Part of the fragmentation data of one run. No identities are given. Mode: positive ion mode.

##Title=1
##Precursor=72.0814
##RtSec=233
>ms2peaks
55.019	3.3
55.055	37.2
56.050	2.9
57.058	9.1
70.571	2.8
72.081	100.0

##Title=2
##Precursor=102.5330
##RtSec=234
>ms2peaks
56.965	100.0
70.013	12.0
79.018	42.9
88.024	22.6

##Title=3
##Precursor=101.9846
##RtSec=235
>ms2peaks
56.965	100.0
70.013	13.8
79.018	52.1
88.024	25.4

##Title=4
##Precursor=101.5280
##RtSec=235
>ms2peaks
56.965	100.0
70.013	19.0
79.018	56.4
88.023	17.4

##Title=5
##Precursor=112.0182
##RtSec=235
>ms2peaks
56.050	6.3
56.966	32.8
59.003	4.7
61.040	16.3
68.008	37.1
70.942	6.1
77.013	73.0
79.997	4.3
86.019	22.8
89.002	100.0
98.007	57.8

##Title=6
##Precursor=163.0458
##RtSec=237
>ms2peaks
80.946	14.6
84.960	7.9
116.966	24.9
122.019	7.2
138.034	8.3
139.982	45.0
140.030	100.0
163.046	50.6

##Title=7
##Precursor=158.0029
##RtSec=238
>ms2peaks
56.965	5.1
78.997	20.3
97.008	65.6
106.992	57.8
120.023	5.3
125.003	100.0
130.008	8.4
148.018	8.6

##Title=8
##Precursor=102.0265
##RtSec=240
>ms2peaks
56.965	100.0
70.013	11.6
79.018	55.3
88.024	28.1

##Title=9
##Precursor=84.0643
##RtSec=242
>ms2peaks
56.050	100.0

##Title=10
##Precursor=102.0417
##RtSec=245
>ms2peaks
56.965	100.0
70.013	12.3
79.018	49.0
88.024	22.5

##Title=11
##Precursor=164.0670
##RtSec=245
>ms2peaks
82.014	15.5
100.025	100.0
118.035	21.3
123.040	16.8
140.030	5.8
140.982	9.7
141.025	45.1

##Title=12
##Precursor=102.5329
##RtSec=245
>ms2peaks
56.965	100.0
70.013	12.6
79.018	37.7
88.024	16.2

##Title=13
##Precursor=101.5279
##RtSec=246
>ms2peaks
56.965	100.0
70.013	17.3
79.018	53.8
88.024	15.9

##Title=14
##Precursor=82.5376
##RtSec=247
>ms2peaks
55.055	100.0
56.966	56.8
67.042	24.8
71.030	49.2

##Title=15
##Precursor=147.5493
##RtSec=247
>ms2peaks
78.998	4.1
97.008	9.5
104.020	11.7
113.025	12.7
124.015	100.0
142.026	8.0

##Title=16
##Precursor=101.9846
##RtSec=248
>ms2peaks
56.965	100.0
70.013	14.8
79.018	54.2
88.024	26.6

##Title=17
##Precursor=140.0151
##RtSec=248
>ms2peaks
56.965	33.9
74.097	100.0
114.089	8.6
116.965	10.5
116.972	9.6

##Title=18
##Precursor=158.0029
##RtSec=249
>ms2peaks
56.965	5.6
78.998	20.1
97.008	67.1
106.992	55.7
120.024	6.2
125.003	100.0
130.008	10.1
148.018	10.8

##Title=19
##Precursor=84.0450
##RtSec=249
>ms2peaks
56.050	21.5
84.045	100.0

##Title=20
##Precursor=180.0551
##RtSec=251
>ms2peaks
54.035	8.7
56.965	100.0
97.992	29.3
116.002	13.6
174.985	18.0

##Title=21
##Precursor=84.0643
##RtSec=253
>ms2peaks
56.050	100.0

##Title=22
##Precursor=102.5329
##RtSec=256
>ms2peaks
56.965	100.0
70.013	11.0
79.018	43.2
88.024	24.3

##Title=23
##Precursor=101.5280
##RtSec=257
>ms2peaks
56.965	100.0
70.013	18.0
79.018	52.0
88.023	15.6

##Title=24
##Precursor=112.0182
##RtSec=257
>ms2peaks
56.965	36.2
61.040	5.8
68.008	29.3
70.943	4.1
77.013	85.9
84.081	4.1
86.019	18.9
89.002	100.0
98.007	52.4
100.029	5.1

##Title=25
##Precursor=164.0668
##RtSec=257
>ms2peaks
82.014	18.8
100.025	100.0
118.035	24.5
120.102	6.0
123.040	16.2
140.982	9.6
141.025	41.1

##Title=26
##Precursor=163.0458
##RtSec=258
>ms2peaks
80.946	11.1
84.960	6.9
105.034	9.4
116.966	19.7
122.019	6.9
138.034	6.2
139.982	30.8
140.030	100.0
163.046	53.1

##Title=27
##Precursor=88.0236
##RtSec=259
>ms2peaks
60.045	5.8
70.066	100.0
71.013	37.0
71.050	6.7

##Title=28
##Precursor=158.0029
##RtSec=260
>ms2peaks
56.965	6.7
78.997	25.1
97.008	68.9
106.992	57.8
112.112	4.3
120.023	7.2
125.002	100.0
130.008	11.7
148.018	10.9

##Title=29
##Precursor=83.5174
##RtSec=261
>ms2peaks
50.321	19.2
56.050	100.0
56.447	21.8
57.644	24.3
68.544	19.9

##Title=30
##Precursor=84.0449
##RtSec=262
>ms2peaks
56.050	23.7
84.045	100.0

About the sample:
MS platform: Q Exactive Plus
State: OK
Setting: city: Oklahoma City
Method: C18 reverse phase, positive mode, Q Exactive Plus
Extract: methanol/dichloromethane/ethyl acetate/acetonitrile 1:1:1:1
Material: backyard soil
Study: Universtiy of Oklahoma USA soils 2019
